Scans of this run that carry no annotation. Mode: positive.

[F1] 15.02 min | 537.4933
mz           height
-------------------------
195.080      5
196.979      7
213.054      11
252.147      19
255.089      100
256.142      15
257.115      16
258.115      6
294.088      11
349.022      5
355.303      5
358.209      8
368.116      10
393.274      7
463.240      6
490.147      9
491.255      9
491.469      6
492.307      5
493.441      10
496.257      6
497.227      22
501.459      6
506.374      11
508.241      7
515.303      9
518.225      10
521.255      8

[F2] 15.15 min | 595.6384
mz           height
-------------------------
180.033      3
195.073      12
213.072      5
255.137      37
271.121      20
272.111      3
313.149      100
314.154      15
315.137      3
401.277      2
509.148      3
537.221      2
552.404      3
577.191      4

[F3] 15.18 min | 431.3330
mz           height
-------------------------
157.053      12
162.990      30
198.022      8
209.990      12
217.025      100
219.146      9
227.209      21
238.271      15
258.991      14
261.147      7
263.866      7
309.209      15
311.203      23
311.714      15
312.302      12
334.116      11
358.084      20
365.084      8
367.084      11
368.029      15
373.241      31
385.177      6
386.315      28
386.741      31
389.303      8
413.122      32
415.250      42
429.241      20

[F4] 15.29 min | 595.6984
mz           height
-------------------------
195.058      4
213.026      7
227.991      3
255.122      28
256.168      4
271.166      23
287.022      2
287.929      2
311.293      2
313.138      100
314.181      21
315.094      4
331.129      3
415.272      2
458.396      3
487.085      2
510.189      3
511.196      4
559.615      3
561.210      3
569.335      3
577.272      4

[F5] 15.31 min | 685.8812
mz           height
-------------------------
281.116      18
346.084      19
355.053      22
390.960      26
393.461      24
405.397      18
417.303      24
420.215      33
430.014      25
430.959      29
468.178      75
515.307      25
529.491      19
533.428      61
562.790      37
565.241      43
599.179      26
639.178      21
640.257      38
643.303      23
655.929      20
660.367      22
668.392      38
669.303      28
676.771      20
678.584      100
683.493      20
684.273      18

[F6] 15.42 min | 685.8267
mz           height
-------------------------
196.112      38
200.022      34
304.178      95
327.271      20
356.078      95
363.115      61
368.365      64
370.960      24
392.365      56
405.085      23
427.177      78
429.959      26
459.272      100
485.116      58
513.209      51
515.245      93
515.402      37
543.406      65
578.370      46
598.241      36
599.552      22
630.272      34
640.396      26
643.085      78
643.401      69
647.334      25
667.175      31
684.272      40

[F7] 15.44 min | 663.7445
mz           height
-------------------------
495.258      22
496.277      13
497.303      5
551.267      76
552.303      32
553.310      3
607.321      100
608.275      28
609.284      2

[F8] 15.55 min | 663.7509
mz           height
-------------------------
337.180      3
339.240      3
354.039      2
449.253      3
495.180      31
495.340      6
496.237      19
497.180      5
511.257      3
528.492      2
543.298      11
544.277      3
549.297      13
551.263      82
551.580      3
552.256      33
553.310      5
607.278      100
608.301      29
609.180      4
627.272      2
647.267      3
653.901      2

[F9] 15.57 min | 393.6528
mz           height
-------------------------
151.128      9
195.057      5
199.095      13
210.928      10
213.178      8
215.077      5
225.129      17
227.097      5
251.162      10
255.147      6
267.057      8
268.147      100
269.159      29
282.175      5
291.134      9
297.085      8
297.339      10
303.053      6
306.241      7
307.241      5
309.125      8
311.106      10
335.127      14
349.210      6
352.335      5
373.147      6
375.319      7
377.204      23

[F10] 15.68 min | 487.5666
mz           height
-------------------------
205.087      8
231.991      4
286.991      9
305.146      19
315.058      11
326.959      3
337.241      7
362.053      3
383.147      4
387.178      6
410.272      4
418.496      5
431.272      9
441.143      19
441.301      6
442.090      3
443.148      3
445.221      100
445.656      4
446.210      13
446.351      3
458.460      5
459.549      8
467.742      5
469.216      7
470.116      3
471.335      8
472.272      3

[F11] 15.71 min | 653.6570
mz           height
-------------------------
241.210      6
271.045      8
313.122      35
316.928      7
328.116      7
329.197      23
330.143      15
335.053      8
337.147      9
371.210      100
372.255      15
375.209      6
439.713      12
440.027      11
464.335      7
484.387      7
487.303      8
499.054      6
504.210      11
514.156      11
514.306      9
527.147      11
545.304      6
562.272      7
564.429      11
577.334      12
579.647      10
595.334      7

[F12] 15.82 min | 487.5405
mz           height
-------------------------
164.971      22
221.094      5
289.178      6
305.046      25
305.192      5
306.085      5
311.149      7
315.116      14
327.084      6
345.334      7
354.183      7
367.327      5
405.084      10
415.249      9
417.365      5
427.209      5
428.459      11
429.295      16
433.264      63
441.337      8
445.256      100
445.688      6
446.284      25
447.228      19
447.479      4
455.397      5
469.343      9
471.303      6

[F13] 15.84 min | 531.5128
mz           height
-------------------------
165.084      21
219.152      19
233.084      34
272.272      24
273.031      19
315.209      19
349.281      42
360.178      45
362.710      28
393.272      26
405.210      18
411.289      29
418.252      32
430.398      30
441.089      18
447.272      38
473.428      39
475.531      94
485.269      100
488.263      30
489.261      72
490.273      43
495.178      34
512.428      46
513.335      28
514.478      18
515.187      36
518.060      88

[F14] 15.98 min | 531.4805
mz           height
-------------------------
195.147      14
221.049      13
261.054      13
271.022      17
335.085      20
344.179      32
345.147      15
349.029      100
359.154      23
386.179      26
428.241      16
433.209      15
436.303      20
457.428      49
459.309      18
469.241      17
473.303      14
475.335      18
484.866      15
485.233      42
486.310      23
489.366      56
490.351      21
491.240      17
493.392      32
494.406      27
495.272      15
515.992      15

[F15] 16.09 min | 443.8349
mz           height
-------------------------
144.991      18
221.147      37
230.990      19
239.241      44
252.928      27
261.019      57
262.000      28
263.154      22
270.327      18
274.866      21
295.127      15
298.210      21
316.147      26
333.223      25
335.221      20
337.250      41
352.928      18
371.171      29
396.735      25
397.307      33
398.116      39
399.169      100
403.251      18
407.335      16
423.492      17
425.223      55
426.651      21
442.330      58

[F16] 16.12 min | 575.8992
mz           height
-------------------------
176.928      43
199.147      38
219.119      27
226.991      61
235.116      36
239.116      88
263.022      29
319.209      40
332.241      49
341.054      49
379.331      100
405.196      49
406.803      24
423.203      76
471.209      30
474.053      30
514.147      34
517.210      55
519.897      57
531.150      23
533.335      72
535.336      38
536.147      35
542.241      39
546.585      49
556.209      29
557.218      47
557.457      25

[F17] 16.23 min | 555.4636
mz           height
-------------------------
177.123      6
237.076      9
269.241      7
299.362      13
313.178      6
315.086      5
327.173      20
328.152      15
353.195      8
360.272      5
370.897      6
371.142      13
371.379      7
405.147      10
461.286      17
462.368      18
463.334      8
471.678      5
487.334      9
488.399      9
512.367      5
515.491      8
519.416      100
520.367      26
521.491      17
535.960      5
537.366      5
538.242      8

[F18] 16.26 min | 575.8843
mz           height
-------------------------
163.147      11
252.932      19
273.334      14
275.241      15
292.303      10
295.115      63
309.094      19
334.241      12
335.147      12
336.241      11
375.123      19
377.241      20
387.022      11
393.076      34
455.459      18
475.209      13
476.205      14
477.397      10
498.897      14
507.839      10
517.116      13
531.054      14
532.371      22
535.372      100
536.429      20
549.157      19
559.182      20
559.347      15

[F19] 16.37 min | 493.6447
mz           height
-------------------------
269.084      16
381.235      100
382.217      20
383.276      4

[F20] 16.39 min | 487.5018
mz           height
-------------------------
163.084      2
221.115      4
261.304      2
270.147      4
273.084      4
288.337      8
305.044      12
305.240      5
315.047      12
316.261      5
319.147      11
367.259      3
387.241      7
387.680      3
392.272      4
429.238      3
434.459      3
440.239      4
441.218      4
441.453      5
442.316      8
445.221      100
445.413      9
446.184      15
446.409      7
447.248      6
469.224      3
471.054      5

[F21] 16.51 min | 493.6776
mz           height
-------------------------
166.995      5
181.085      4
203.053      15
235.178      5
243.084      6
255.237      12
262.053      6
268.993      10
269.169      6
281.204      4
291.116      5
306.272      7
343.116      7
355.209      7
373.179      7
381.290      100
382.205      45
390.178      11
394.365      5
414.251      7
424.898      5
434.521      4
437.272      6
445.928      8
446.865      13
448.146      5
450.334      6
456.121      4

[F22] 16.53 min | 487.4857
mz           height
-------------------------
209.241      3
233.022      4
250.241      9
302.178      4
305.129      37
315.255      5
321.147      6
339.115      7
352.741      3
358.659      6
367.210      4
369.868      3
371.272      3
388.317      7
421.959      5
423.178      3
429.273      5
433.285      7
441.220      11
445.242      100
446.060      7
446.259      23
456.272      3

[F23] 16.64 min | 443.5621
mz           height
-------------------------
132.897      19
147.053      7
149.022      16
155.064      10
176.960      27
179.147      10
239.116      16
252.053      22
261.053      100
267.303      11
271.129      19
303.116      13
312.150      7
323.272      21
332.678      17
337.157      42
355.241      26
363.115      11
371.366      15
396.115      8
396.739      6
397.303      16
399.198      53
403.148      18
407.306      6
424.897      7
429.053      13
435.303      15

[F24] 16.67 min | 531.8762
mz           height
-------------------------
195.043      34
239.074      27
250.970      45
251.147      24
260.085      28
304.959      19
328.147      13
333.179      27
349.049      100
350.117      37
359.057      30
360.210      16
362.835      14
372.272      13
385.147      14
391.459      13
411.124      14
419.209      27
471.303      19
485.184      13
487.387      29
489.170      49
489.431      36
490.334      20
491.227      22
514.250      22
515.396      14
516.244      14

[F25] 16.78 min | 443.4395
mz           height
-------------------------
171.209      7
180.928      6
199.209      8
202.865      7
210.866      27
211.213      22
217.085      26
261.065      100
261.899      6
263.147      14
274.178      14
283.022      7
287.115      7
304.959      13
309.209      10
315.152      7
325.054      22
326.147      18
327.053      10
337.054      12
361.054      11
385.365      7
397.209      8
398.085      23
399.023      17
402.116      7
403.053      6
403.283      7

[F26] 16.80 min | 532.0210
mz           height
-------------------------
194.986      36
229.022      16
273.116      11
277.178      11
284.275      16
331.052      10
349.038      40
350.336      16
351.209      11
361.397      9
430.179      14
431.334      9
433.313      15
445.190      9
451.245      13
485.087      25
485.741      13
486.273      10
489.283      100
490.292      15
491.303      9
501.244      14
512.450      15
514.490      10
515.021      24
515.390      27
516.084      9
517.979      24

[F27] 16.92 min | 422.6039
mz           height
-------------------------
134.054      4
146.902      4
148.072      8
195.096      28
197.053      5
239.038      14
296.178      3
310.022      3
321.038      4
322.194      13
333.272      3
335.129      4
336.256      100
337.289      12
340.051      4
341.280      7
350.170      7
350.991      3
355.179      3
376.837      8
377.241      16
378.178      3
378.434      3
388.053      4
399.220      4
406.348      5
406.980      5
407.247      7

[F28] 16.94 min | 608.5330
mz           height
-------------------------
249.960      39
258.147      74
270.866      68
284.991      30
290.053      30
328.084      52
338.934      36
349.116      73
354.084      43
355.083      68
371.189      100
393.053      54
394.209      79
403.335      28
416.272      40
441.147      35
466.303      80
494.146      29
503.210      90
520.646      36
547.146      33
551.219      61
567.338      32
571.334      33
573.741      34
575.491      34
589.273      28
590.522      40

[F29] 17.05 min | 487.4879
mz           height
-------------------------
188.052      2
217.209      4
235.022      7
272.275      5
283.084      6
290.834      5
300.085      7
305.134      25
306.209      8
314.115      4
315.211      9
320.083      3
360.147      5
361.241      5
389.709      3
409.178      3
415.303      4
418.835      4
426.399      3
429.329      4
441.187      4
444.147      3
445.235      100
446.203      21
447.359      5
460.178      3
467.178      2
469.024      8

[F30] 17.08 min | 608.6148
mz           height
-------------------------
187.209      27
241.241      21
242.865      57
268.714      23
268.890      13
283.203      35
284.834      18
355.094      100
395.209      54
419.147      23
429.354      46
449.116      29
452.959      39
467.085      18
480.146      29
481.147      48
525.085      15
545.994      35
549.091      19
550.179      21
552.272      16
564.302      13
576.932      40
580.240      36
586.991      38
589.428      53
591.326      70
592.529      25

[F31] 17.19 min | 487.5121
mz           height
-------------------------
203.959      6
253.084      11
304.053      6
305.089      26
307.084      5
315.150      14
316.961      6
331.303      4
336.897      4
341.272      4
375.365      4
391.210      8
396.053      7
408.460      4
410.272      6
423.023      13
429.456      9
441.199      17
443.055      17
444.179      4
445.248      100
446.277      12
447.268      5
468.221      6
468.370      5
469.272      5
470.397      8
470.744      6

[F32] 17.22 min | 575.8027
mz           height
-------------------------
163.084      23
189.143      29
205.066      63
214.147      15
226.990      23
249.116      16
263.183      23
298.334      25
319.248      47
340.147      22
360.178      29
393.103      78
405.241      18
407.334      17
455.268      39
508.178      18
517.244      23
529.288      100
530.352      49
531.215      18
533.247      48
543.428      22
544.172      25
546.804      43
556.523      26
557.055      24
558.367      40
560.178      17

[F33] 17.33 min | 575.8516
mz           height
-------------------------
273.303      16
299.116      19
336.040      33
337.303      44
340.209      46
344.209      22
354.273      30
373.334      28
381.054      23
387.084      28
393.152      38
394.233      21
399.241      26
405.169      100
407.053      29
426.210      25
446.085      21
455.241      40
486.241      17
489.303      56
495.241      25
506.303      32
532.554      42
535.053      19
545.272      50
552.241      19
559.115      20
560.272      24

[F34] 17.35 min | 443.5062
mz           height
-------------------------
166.053      16
202.802      14
231.086      50
255.080      18
261.048      100
264.146      16
271.055      25
284.709      15
302.147      20
309.115      17
331.909      17
335.116      26
337.170      90
344.178      32
355.366      25
369.299      21
371.178      30
386.209      21
393.210      13
397.163      26
399.295      40
402.242      30
403.150      33
414.178      15
421.334      29
425.366      41
426.460      19
427.025      23

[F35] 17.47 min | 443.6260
mz           height
-------------------------
157.959      38
164.959      17
170.085      24
199.084      16
210.990      40
213.241      24
217.009      19
220.959      17
224.086      28
224.930      26
227.192      86
239.991      28
259.084      35
261.027      87
275.116      39
301.084      46
309.159      100
313.085      17
330.116      85
336.053      45
337.104      81
338.084      24
351.240      45
365.428      27
397.112      20
425.290      29
427.401      17
440.334      17

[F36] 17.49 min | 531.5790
mz           height
-------------------------
169.022      18
323.334      15
349.211      82
350.147      16
359.082      57
411.242      43
429.396      16
432.246      24
434.272      20
443.180      38
447.209      16
449.178      39
449.375      21
451.303      29
460.303      17
463.115      15
465.397      21
472.272      23
484.924      46
486.118      60
487.261      26
489.234      100
489.426      23
500.141      34
511.794      23
512.615      40
513.492      18
518.018      61

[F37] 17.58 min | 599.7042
mz           height
-------------------------
203.178      40
282.334      44
283.177      26
287.147      80
309.335      32
320.241      37
330.149      39
345.366      26
365.241      52
371.245      50
375.178      28
415.196      88
441.303      29
451.147      39
488.719      48
530.710      28
548.428      45
552.248      76
553.381      63
555.187      40
578.048      34
579.491      43
580.585      31
581.202      100
581.409      46
582.928      29
585.740      24
587.147      24

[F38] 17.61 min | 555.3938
mz           height
-------------------------
165.178      36
177.022      20
203.178      20
245.085      23
283.134      53
297.335      21
311.302      28
312.291      32
327.195      100
330.116      37
348.053      20
369.159      34
371.199      92
372.054      28
408.053      36
469.772      21
473.178      26
495.275      33
509.353      26
511.008      42
512.778      25
513.261      59
514.195      21
521.241      28
525.990      27
535.933      29
536.371      25
539.182      47

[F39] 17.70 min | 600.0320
mz           height
-------------------------
175.152      44
249.005      42
263.271      39
275.303      38
319.050      29
323.234      64
331.071      29
337.147      47
342.175      61
399.335      29
415.170      53
432.272      67
437.178      65
442.525      42
443.022      36
462.334      31
502.306      100
514.991      34
521.180      33
525.460      48
542.489      44
543.112      28
555.241      28
579.426      58
580.269      37
581.991      37
593.660      44
598.150      39

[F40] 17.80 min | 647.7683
mz           height
-------------------------
235.043      9
235.987      2
291.058      12
329.166      17
330.199      4
347.108      14
348.212      2
385.167      34
386.161      12
403.202      3
423.160      4
441.262      100
442.281      27
443.226      4
535.259      5
536.309      3
591.341      37
592.258      9
592.463      3
593.267      3
638.522      2

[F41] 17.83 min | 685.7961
mz           height
-------------------------
282.194      8
341.415      5
351.336      7
406.300      7
428.948      19
455.126      5
455.413      6
561.440      7
598.209      5
601.179      5
605.317      10
632.539      9
640.233      7
641.121      9
643.516      6
650.725      31
650.975      6
658.367      5
664.744      10
665.041      5
666.600      44
666.884      11
667.570      15
667.785      7
668.605      100
669.627      25
673.178      13
675.444      5

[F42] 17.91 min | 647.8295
mz           height
-------------------------
189.147      4
235.007      10
273.046      4
291.067      11
311.113      3
329.114      16
330.107      2
347.122      15
348.117      3
367.076      3
385.202      33
386.148      9
403.133      3
423.175      4
441.258      100
442.259      27
443.242      5
479.270      3
535.329      8
536.257      3
587.357      2
591.327      47
592.319      21
593.324      6

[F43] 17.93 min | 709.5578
mz           height
-------------------------
348.179      2
447.088      7
449.046      7
487.047      3
489.147      3
521.051      3
588.371      3
620.189      2
631.503      3
636.274      4
653.207      13
654.300      4
655.200      6
661.406      4
663.327      18
664.285      3
684.410      3
691.397      3
693.299      100
693.693      3
694.284      40
695.272      49
700.522      3
707.387      4

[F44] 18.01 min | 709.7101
mz           height
-------------------------
401.178      3
447.068      5
449.052      4
453.678      3
473.303      4
487.104      4
489.147      3
566.992      4
571.110      5
571.960      2
591.345      4
631.418      3
639.991      4
653.261      23
654.234      4
655.231      5
662.317      5
663.352      9
689.948      7
690.621      4
691.362      8
692.499      4
693.297      100
694.236      31
694.383      6
695.267      63
696.191      3
705.210      3

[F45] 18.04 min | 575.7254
mz           height
-------------------------
211.133      18
251.060      26
263.147      18
285.022      17
313.286      38
314.209      26
318.227      25
319.047      42
403.154      20
404.303      19
461.231      19
469.147      23
476.139      21
483.147      22
498.149      19
518.427      22
530.960      49
531.603      17
547.116      20
550.959      17
551.151      26
552.434      22
553.055      30
556.616      17
565.273      19
566.461      27
567.033      100
569.556      23

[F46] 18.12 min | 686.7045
mz           height
-------------------------
282.318      3
347.084      2
422.459      2
422.869      3
429.967      2
458.421      3
459.335      3
547.557      2
604.147      3
618.274      2
621.459      3
632.560      3
644.364      4
650.558      12
651.521      8
658.373      3
666.526      5
667.695      9
668.088      2
668.651      100
669.094      3
669.542      26
669.767      9
670.091      2
670.646      6

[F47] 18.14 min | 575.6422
mz           height
-------------------------
173.178      37
211.022      41
221.053      52
250.906      73
297.335      60
301.272      46
313.179      44
326.136      58
328.147      42
331.176      85
340.176      75
380.959      41
414.491      41
453.345      45
461.261      49
494.898      100
495.275      50
508.928      44
514.148      49
531.142      43
539.772      60
549.522      39
550.908      50
551.741      34
552.161      40
556.165      32
567.866      61
571.116      39

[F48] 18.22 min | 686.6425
mz           height
-------------------------
351.313      3
360.397      2
369.334      3
508.084      2
587.789      2
605.053      4
606.094      2
606.269      2
607.148      2
632.554      7
641.946      3
643.062      3
643.249      3
650.592      12
651.656      14
651.808      2
652.119      3
666.568      10
666.807      4
667.346      4
667.702      8
668.606      100
668.935      3
669.557      51
669.796      2
670.398      6
670.653      3
674.243      5

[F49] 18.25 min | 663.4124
mz           height
-------------------------
336.185      12
408.234      22
449.178      11
495.212      24
496.089      20
497.274      11
522.865      16
527.265      15
543.335      100
544.356      25
544.524      17
549.252      36
551.232      97
551.499      20
551.930      14
552.308      24
562.799      10
563.897      13
583.264      13
606.647      13
607.262      76
608.332      56
619.268      28
623.589      14
626.528      17
645.179      16
647.159      10
660.992      12

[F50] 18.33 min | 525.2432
mz           height
-------------------------
185.803      28
206.960      17
251.053      22
280.210      33
314.115      16
317.178      18
362.366      17
385.242      15
397.178      18
401.171      46
416.930      25
443.148      35
445.381      100
446.262      51
453.960      33
457.906      17
462.939      19
463.144      31
466.966      17
479.147      32
480.000      38
480.151      30
483.897      15
503.239      30
506.678      32
508.116      57
509.178      15
519.054      57

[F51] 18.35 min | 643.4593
mz           height
-------------------------
305.178      41
361.991      100
429.678      39
446.678      51
472.251      77
511.397      73
534.928      33
542.463      76
542.646      82
544.616      33
549.652      56
554.528      29
565.254      51
583.445      41
584.058      58
585.397      34
589.844      33
600.295      33
601.397      38
603.928      34
606.429      84
609.117      54
615.002      61
618.715      54
619.834      38
620.430      38
621.553      92
625.032      75

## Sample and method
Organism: Fungi
Instrument: amaZon X
Preparation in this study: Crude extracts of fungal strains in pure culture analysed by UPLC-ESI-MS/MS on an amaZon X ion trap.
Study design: Crude extracts of many fungal strains isolated from plant root endosphere were profiled by UPLC-ESI-MS/MS for chemotaxonomy. Each run is a different strain in pure culture.
Method: UPLC-ESI-MS/MS, amaZon X
Material: crude extract of pure fungal culture
Setting: root endosphere isolate
Study: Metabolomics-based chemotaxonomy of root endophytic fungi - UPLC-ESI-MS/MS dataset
